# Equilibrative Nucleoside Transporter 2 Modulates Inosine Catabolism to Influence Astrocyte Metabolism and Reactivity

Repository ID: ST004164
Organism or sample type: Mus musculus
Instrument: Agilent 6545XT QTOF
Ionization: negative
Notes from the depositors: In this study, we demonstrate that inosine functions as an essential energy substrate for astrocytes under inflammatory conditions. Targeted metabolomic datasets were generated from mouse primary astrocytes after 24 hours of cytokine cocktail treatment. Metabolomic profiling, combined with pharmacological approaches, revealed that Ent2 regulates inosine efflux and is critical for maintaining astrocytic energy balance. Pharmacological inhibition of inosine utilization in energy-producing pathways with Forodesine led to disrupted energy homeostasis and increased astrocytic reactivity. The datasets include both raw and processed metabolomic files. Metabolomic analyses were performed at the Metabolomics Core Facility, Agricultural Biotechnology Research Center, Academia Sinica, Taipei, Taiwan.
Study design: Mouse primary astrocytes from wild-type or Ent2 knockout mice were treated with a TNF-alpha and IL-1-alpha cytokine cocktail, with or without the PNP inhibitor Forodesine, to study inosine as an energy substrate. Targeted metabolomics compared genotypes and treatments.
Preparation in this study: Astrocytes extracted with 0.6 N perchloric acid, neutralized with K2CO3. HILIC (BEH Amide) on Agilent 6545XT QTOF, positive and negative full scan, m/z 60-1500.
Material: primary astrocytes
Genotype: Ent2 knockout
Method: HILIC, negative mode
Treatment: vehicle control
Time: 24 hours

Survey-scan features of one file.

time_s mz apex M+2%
323 173.0 1.3e3 -
323 154.9 1.1e3 -
323 116.9 5.0e2 -
324 154.0 6.0e2 -
324 165.0 5.9e2 -
324 565.0 4.8e2 -
324 147.0 4.2e2 -
324 229.0 4.7e2 -
325 178.9 1.5e3 -
325 197.0 5.4e2 -
326 428.9 9.9e2 -
326 330.9 9.1e2 -
327 97.0 1.7e5 -
327 236.9 4.9e3 -
327 174.9 1.4e3 -
327 296.9 8.3e2 -
327 199.0 7.4e2 -
327 488.9 6.5e2 -
327 512.8 4.9e2 -
327 314.9 4.6e2 -
327 79.0 5.1e5 -
327 194.9 2.0e4 -
327 176.9 9.2e3 -
327 292.9 4.7e3 -
327 278.9 3.7e3 -
327 63.0 3.0e3 -
327 414.8 1.6e3 -
327 156.9 1.5e3 -
327 254.9 1.4e3 -
327 334.9 1.3e3 -
327 232.9 1.0e3 -
327 158.9 8.0e2 -
327 234.9 5.0e2 -
327 316.9 4.7e2 -
327 412.9 4.7e2 -
328 81.0 1.9e3 -
328 390.9 1.3e3 -
328 216.9 7.7e2 -
328 314.9 7.7e2 -
328 99.0 7.4e2 -
328 260.9 5.6e2 -
328 181.0 4.0e2 -
328 198.9 4.1e2 -
329 354.1 2.4e3 -
329 259.0 4.2e2 -
329 524.0 8.4e2 -
329 250.0 6.0e2 -
329 85.0 4.7e2 -
330 426.0 3.4e4 2
330 129.0 4.1e2 -
332 322.0 9.5e2 -
333 140.0 6.9e3 -
333 238.0 6.6e2 -
334 167.0 3.4e3 -
335 185.0 1.6e3 -
338 101.0 1.0e3 -
338 117.0 5.5e2 -
338 73.0 4.1e2 -
338 338.1 1.8e3 -
339 73.0 1.2e3 -
340 85.0 5.2e2 -
342 191.0 1.8e4 2
342 147.0 2.5e3 -
342 103.0 9.3e2 -
343 129.0 3.2e3 -
343 425.1 4.1e2 -
343 111.0 1.2e4 -
343 85.0 1.0e4 -
343 726.1 2.1e3 -
343 362.6 1.5e3 -
343 363.1 6.6e2 -
343 59.0 5.0e2 -
344 87.0 1.7e4 -
344 168.0 4.2e3 -
344 403.0 1.6e3 -
344 123.0 4.3e2 -
344 242.1 7.4e2 -
345 88.0 5.8e2 -
346 280.0 4.2e2 -
347 295.0 2.4e3 -
347 337.0 9.5e2 -
348 610.1 5.6e2 -
348 173.0 4.7e2 -
349 294.0 5.6e2 -
350 155.0 5.5e2 -
353 592.1 8.9e2 -
354 543.9 1.5e3 -
354 158.9 5.1e2 -
354 641.9 4.1e2 -
355 506.0 7.8e4 1
355 528.0 1.3e3 -
355 426.0 1.1e3 -
355 588.0 7.2e2 -
356 579.0 5.7e3 -
358 128.0 4.7e2 -
358 320.1 1.6e4 -
358 302.1 1.1e4 -
358 240.1 3.9e3 -
358 110.0 2.6e3 -
358 216.1 1.8e3 -
358 196.1 7.7e2 -
358 424.0 4.3e2 -
359 85.0 4.9e3 -
361 173.1 5.5e2 -
362 435.1 4.7e2 -
364 442.0 1.5e3 -
364 173.1 4.2e2 -
365 436.1 1.2e3 -
365 259.0 5.1e2 -
366 116.9 5.1e2 -
367 165.0 4.9e2 -
367 141.0 4.8e2 -
367 173.0 1.2e3 -
367 59.0 5.1e2 -
367 78.0 4.0e2 -
368 197.0 4.1e2 -
368 154.9 8.8e2 -
369 194.9 8.9e2 -
369 176.9 6.3e2 -
370 435.1 4.4e2 -
371 520.9 4.6e2 -
371 483.0 4.6e3 -
373 403.6 1.0e3 -
373 742.1 5.3e2 -
374 272.1 1.5e3 -
374 669.1 4.1e2 -
374 611.1 5.2e4 5
374 305.1 3.2e3 -
374 649.1 1.1e3 -
374 305.6 9.9e2 -
374 667.1 7.4e2 -
374 304.1 6.8e2 -
375 306.1 1.2e3 -
375 633.1 1.0e3 -
375 128.0 5.6e2 -
377 462.1 5.6e2 -
377 230.5 4.1e2 -
382 85.0 1.9e3 -
382 482.0 1.3e3 -
383 145.1 1.7e3 -
384 535.1 9.2e2 -
390 295.0 7.8e2 -
390 522.0 2.5e3 -
391 435.1 5.3e2 -
403 62.0 5.9e2 -
404 77.0 1.1e3 -
407 79.0 3.0e3 -
410 79.0 2.8e3 -
412 85.0 7.4e2 -
414 121.0 2.2e3 -
415 176.9 8.8e2 -
417 85.0 8.0e2 -
421 79.0 2.5e3 -
423 255.2 4.9e2 -
424 79.0 2.5e3 -
429 79.0 2.2e3 -
432 85.0 7.0e2 -
432 175.0 4.5e2 -
433 79.0 1.9e3 -
434 165.0 6.9e2 -
435 85.0 6.7e2 -
437 79.0 1.9e3 -
437 85.0 6.4e2 -
442 85.0 6.6e2 -
443 79.0 1.8e3 -
443 156.9 4.1e2 -
445 79.0 1.7e3 -
445 194.9 1.5e3 -
445 116.9 7.8e2 -
447 79.0 1.7e3 -
450 232.9 9.9e2 -
451 174.0 4.8e2 -
451 155.9 4.7e2 -
452 234.0 5.7e2 -
452 85.0 6.5e2 -
454 435.1 4.8e2 -
456 79.0 1.6e3 -
458 991.5 4.3e2 -
458 1239.6 5.0e2 -
458 991.9 4.1e2 -
459 1239.9 4.2e2 -
463 234.0 6.0e2 -
463 85.0 5.7e2 -
466 85.0 5.8e2 -
466 156.9 4.1e2 -
466 79.0 1.4e3 -
472 197.0 1.3e3 -
473 234.0 6.6e2 -
475 85.0 6.8e2 -
476 79.0 1.5e3 -
477 197.0 1.2e3 -
481 191.0 1.4e3 -
482 197.0 1.2e3 -
485 79.0 1.4e3 -
487 79.0 1.1e3 -
487 234.0 6.6e2 -
490 79.0 1.2e3 -
494 79.0 1.2e3 -
495 197.0 1.2e3 -
497 265.1 4.5e2 -
498 79.0 1.2e3 -
499 85.0 5.9e2 -
499 272.9 4.4e2 -
502 79.0 1.1e3 -
503 234.0 5.8e2 -
505 435.1 1.3e3 -
506 79.0 9.2e2 -
508 176.9 9.2e2 -
508 194.9 1.6e3 -
510 79.0 1.2e3 -
510 259.6 6.0e2 -
513 234.0 5.7e2 -
514 85.0 6.1e2 -
516 174.0 7.4e2 -
516 234.0 5.2e2 -
516 79.0 8.3e2 -
516 155.9 6.1e2 -
516 156.9 4.0e2 -
519 683.3 1.3e3 -
519 234.0 6.1e2 -
520 136.9 1.5e3 -
520 179.0 4.4e2 -
521 79.0 1.0e3 -
523 154.9 5.0e3 -
523 175.0 5.8e2 -
523 173.0 6.7e3 -
524 684.3 4.3e2 -
528 197.0 1.4e3 -
528 79.0 9.9e2 -
531 234.0 5.9e2 -
534 234.0 4.8e2 -
537 255.2 4.2e2 -
538 79.0 9.8e2 -
538 234.0 5.9e2 -
541 79.0 9.7e2 -
547 234.0 5.8e2 -
547 197.0 1.3e3 -
549 79.0 9.4e2 -
551 234.0 5.9e2 -
554 79.0 8.9e2 -
556 234.0 6.2e2 -
558 234.0 5.7e2 -
565 79.0 1.0e3 -
566 119.0 2.7e3 -
571 79.0 9.3e2 -
574 79.0 9.3e2 -
576 79.0 8.6e2 -
577 234.0 5.4e2 -
579 197.0 1.2e3 -
581 79.0 8.4e2 -
581 97.0 4.3e2 -
582 234.0 5.6e2 -
583 120.0 4.2e2 -
586 79.0 9.3e2 -
586 234.0 5.8e2 -
587 156.9 4.2e2 -
589 79.0 8.8e2 -
589 234.0 8.1e2 -
590 179.0 4.3e2 -
592 120.0 4.3e2 -
593 234.0 5.0e2 -
596 79.0 1.0e3 -
597 197.0 1.2e3 -
600 85.0 4.0e2 -
601 208.0 4.0e2 -
601 79.0 8.1e2 -
605 197.0 1.1e3 -
606 120.0 4.8e2 -
609 234.0 6.0e2 -
612 79.0 7.9e2 -
617 79.0 8.9e2 -
619 120.0 5.0e2 -
621 469.1 4.6e2 -
622 85.0 4.0e2 -
625 234.0 6.9e2 -
626 120.0 4.3e2 -
627 121.0 2.0e3 -
628 463.0 4.6e2 -
629 79.0 7.2e2 -
629 478.1 4.5e2 -
632 116.9 5.8e2 -
635 120.0 4.9e2 -
636 234.0 6.1e2 -
638 79.0 6.5e2 -
638 463.1 4.6e2 -
639 78.0 8.2e2 -
639 234.0 5.8e2 -
639 120.0 4.6e2 -
641 197.0 1.2e3 -
643 79.0 6.9e2 -
644 120.0 4.7e2 -
645 79.0 6.1e2 -
651 120.0 4.6e2 -
655 463.1 5.6e2 -
655 120.0 4.8e2 -
656 79.0 6.5e2 -
656 234.0 7.5e2 -
657 489.4 4.2e2 -
657 468.7 4.1e2 -
658 79.0 4.3e2 -
659 265.1 5.6e2 -
662 197.0 1.2e3 -
662 120.0 4.7e2 -
662 234.0 6.7e2 -
662 463.0 4.9e2 -
664 79.0 6.2e2 -
667 95.0 2.1e3 -
669 199.0 6.2e2 -
669 120.0 4.5e2 -
669 79.0 7.3e2 -
670 121.0 1.9e3 -
671 77.0 1.1e4 -
671 197.0 1.1e3 -
674 156.9 4.2e2 -
675 463.1 4.8e2 -
675 272.9 4.5e2 -
676 232.9 1.6e3 -
677 120.0 5.2e2 -
678 234.0 7.5e2 -
679 292.9 6.1e2 -
681 344.0 5.3e2 -
681 234.0 9.5e2 -
682 336.9 1.4e3 -
682 257.0 5.5e2 -
683 463.1 6.2e2 -
683 260.1 4.9e2 -
683 62.0 4.6e2 -
683 466.9 4.5e2 -
683 396.9 5.0e2 -
684 79.0 7.9e2 -
685 120.0 5.8e2 -
685 301.0 4.7e2 -
685 434.1 4.1e2 -
685 489.4 5.5e2 -
686 252.0 1.0e3 -
686 337.9 4.0e2 -
688 79.0 5.1e2 -
688 335.9 4.3e2 -
688 258.9 7.1e2 -
688 426.1 6.7e2 -
688 404.1 4.0e2 -
689 516.6 4.8e2 -
690 435.1 3.4e3 -
691 164.0 1.8e3 -
691 197.0 8.9e2 -
691 417.1 7.8e2 -
691 463.4 4.2e2 -
691 189.0 6.7e2 -
692 259.6 1.1e3 -
693 484.1 7.0e2 -
694 469.4 4.4e2 -
694 79.0 4.4e2 -
694 436.1 1.0e3 -
694 489.1 4.7e2 -
694 467.0 4.6e2 -
695 147.0 1.2e3 -
695 120.0 6.4e2 -
696 463.1 6.6e2 -
696 617.1 4.0e2 -
696 483.4 1.1e3 -
696 303.5 6.3e2 -
697 608.1 4.2e2 -
698 469.1 6.1e2 -
699 208.0 6.4e2 -
699 416.1 5.6e2 -
699 484.4 4.4e2 -
699 489.7 5.3e2 -
700 483.7 1.2e3 -
702 347.1 5.2e2 -
702 120.0 6.4e2 -
704 468.7 4.5e2 -
710 120.0 4.6e2 -
712 120.0 5.3e2 -
714 477.4 4.6e2 -
716 463.0 5.2e2 -
717 466.8 4.1e2 -
718 146.0 1.4e4 -
719 463.0 5.5e2 -
719 478.1 7.4e2 -
722 477.7 9.3e2 -
722 62.0 4.2e2 -
726 120.0 4.7e2 -
730 463.1 5.8e2 -
732 508.1 4.0e2 -
736 98.9 1.9e4 -
736 100.9 5.5e3 -
736 83.0 1.4e3 -
738 85.0 5.0e2 -
739 120.0 5.1e2 -
748 463.1 4.6e2 -
753 78.0 4.0e2 -
756 66.0 1.1e3 -
762 234.0 1.9e3 -
765 99.0 4.3e2 -
767 190.0 6.2e3 -
768 508.1 4.8e2 -
827 131.0 4.3e2 -
842 131.0 4.2e2 -
884 157.0 4.2e2 -
